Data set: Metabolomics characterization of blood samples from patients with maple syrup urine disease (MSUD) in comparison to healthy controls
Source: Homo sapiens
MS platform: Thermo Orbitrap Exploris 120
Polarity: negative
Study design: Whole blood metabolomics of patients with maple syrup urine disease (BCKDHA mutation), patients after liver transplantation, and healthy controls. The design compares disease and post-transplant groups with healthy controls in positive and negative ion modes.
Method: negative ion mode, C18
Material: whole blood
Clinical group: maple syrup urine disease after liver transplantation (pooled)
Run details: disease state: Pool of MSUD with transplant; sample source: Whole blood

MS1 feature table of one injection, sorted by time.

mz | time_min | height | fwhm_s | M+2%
159.9392 | 4.39 | 2.9e5 | 2 | -
187.0099 | 4.39 | 5.9e4 | 17 | -
177.9682 | 4.40 | 1.9e5 | 10 | -
78.9189 | 4.40 | 6.3e5 | 5 | -
160.0377 | 4.41 | 1.7e5 | 1 | -
217.0030 | 4.42 | 6.6e5 | 2 | -
80.9168 | 4.43 | 6.6e5 | 1 | -
160.0377 | 4.43 | 1.6e5 | 1 | -
159.9392 | 4.44 | 2.9e5 | 3 | -
217.0030 | 4.45 | 7.1e5 | 2 | -
80.9168 | 4.45 | 7.1e5 | 8 | -
134.8947 | 4.45 | 3.3e5 | 2 | -
120.0316 | 4.45 | 2.9e5 | 10 | -
89.0244 | 4.45 | 3.5e5 | 1 | -
134.8949 | 4.45 | 2.6e5 | 2 | -
117.9287 | 4.45 | 2.2e5 | 28 | -
118.9269 | 4.45 | 5.3e4 | 4 | -
130.9442 | 4.46 | 1.7e5 | 5 | -
89.0244 | 4.47 | 3.5e5 | 2 | -
114.9341 | 4.48 | 9.1e4 | 7 | -
177.9682 | 4.48 | 2.9e5 | 5 | -
147.9589 | 4.48 | 1.8e5 | 4 | -
159.9392 | 4.49 | 2.9e5 | 3 | -
80.0016 | 4.49 | 6.3e4 | 13 | -
160.0377 | 4.50 | 1.8e5 | 7 | -
147.9589 | 4.50 | 1.8e5 | 3 | -
161.0455 | 4.50 | 1.2e5 | 2 | -
177.9682 | 4.51 | 3.1e5 | 2 | -
118.9269 | 4.52 | 5.7e4 | 5 | -
89.0244 | 4.53 | 3.6e5 | 3 | -
93.0207 | 4.53 | 2.2e5 | 50 | -
78.9189 | 4.54 | 6.8e5 | 5 | -
114.9341 | 4.54 | 1.2e5 | 5 | -
177.9682 | 4.54 | 3.5e5 | 2 | -
130.9442 | 4.55 | 1.5e5 | 3 | -
159.9392 | 4.56 | 3.2e5 | 2 | -
118.9269 | 4.56 | 6.1e4 | 2 | -
160.0377 | 4.57 | 1.6e5 | 1 | -
177.9682 | 4.58 | 3.9e5 | 2 | -
117.9287 | 4.58 | 2.3e5 | 7 | -
120.0316 | 4.59 | 2.8e5 | 3 | -
201.0255 | 4.59 | 1.5e5 | 1 | -
80.9168 | 4.60 | 6.9e5 | 1 | -
146.0346 | 4.60 | 1.1e5 | 21 | -
134.8947 | 4.61 | 2.5e5 | 5 | -
117.9287 | 4.61 | 2.4e5 | 1 | -
201.0255 | 4.61 | 1.4e5 | 13 | -
118.9269 | 4.61 | 6.3e4 | 2 | -
121.0295 | 4.62 | 5.7e4 | 2 | -
100.9336 | 4.63 | 2.1e5 | 2 | -
80.9168 | 4.63 | 6.8e5 | 2 | -
117.9287 | 4.63 | 2.6e5 | 1 | -
78.9189 | 4.63 | 6.6e5 | 5 | -
134.8947 | 4.63 | 1.9e5 | 1 | -
127.0013 | 4.63 | 1.8e5 | 5 | -
176.9703 | 4.63 | 6.6e4 | 13 | -
121.0304 | 4.63 | 5.3e4 | 1 | -
120.0316 | 4.64 | 2.8e5 | 2 | -
177.9682 | 4.65 | 4.7e5 | 5 | -
159.9392 | 4.65 | 3.1e5 | 4 | -
134.8947 | 4.67 | 2.2e5 | 4 | -
176.9501 | 4.67 | 7.2e4 | 11 | -
174.9547 | 4.67 | 1.6e5 | 5 | -
120.0316 | 4.67 | 2.8e5 | 2 | -
80.9168 | 4.68 | 6.8e5 | 3 | -
147.9589 | 4.68 | 1.8e5 | 12 | -
145.9656 | 4.69 | 6.3e4 | 2 | -
134.8947 | 4.71 | 1.9e5 | 3 | -
127.0013 | 4.72 | 2.1e5 | 13 | -
174.9547 | 4.72 | 1.6e5 | 2 | -
120.0316 | 4.74 | 2.8e5 | 5 | -
174.9547 | 4.74 | 1.9e5 | 3 | -
134.8950 | 4.74 | 1.7e5 | 2 | -
158.9392 | 4.75 | 3.6e5 | 31 | -
147.9589 | 4.76 | 1.8e5 | 4 | -
66.0098 | 4.76 | 1.6e5 | 4 | -
78.9189 | 4.77 | 6.5e5 | 4 | -
117.9287 | 4.77 | 2.8e5 | 1 | -
80.9168 | 4.77 | 6.9e5 | 7 | -
117.9287 | 4.78 | 2.7e5 | 1 | -
89.0244 | 4.79 | 3.5e5 | 9 | -
145.9656 | 4.79 | 5.6e4 | 4 | -
221.9580 | 4.80 | 4.7e5 | 19 | -
134.8947 | 4.80 | 1.8e5 | 2 | -
117.9287 | 4.81 | 2.8e5 | 3 | -
66.0098 | 4.81 | 1.6e5 | 2 | -
78.9189 | 4.82 | 6.4e5 | 2 | -
119.0354 | 4.82 | 6.4e4 | 2 | -
134.8946 | 4.82 | 1.5e5 | 1 | -
147.9588 | 4.83 | 1.9e5 | 2 | -
146.0346 | 4.84 | 1.0e5 | 4 | -
80.9168 | 4.84 | 6.9e5 | 2 | -
78.9189 | 4.84 | 6.4e5 | 1 | -
120.0316 | 4.84 | 2.9e5 | 1 | -
159.9392 | 4.85 | 3.3e5 | 13 | -
117.9287 | 4.85 | 2.8e5 | 1 | -
134.8947 | 4.85 | 1.9e5 | 2 | -
147.9588 | 4.85 | 2.1e5 | 2 | -
174.9547 | 4.86 | 2.1e5 | 7 | -
80.9168 | 4.86 | 7.1e5 | 2 | -
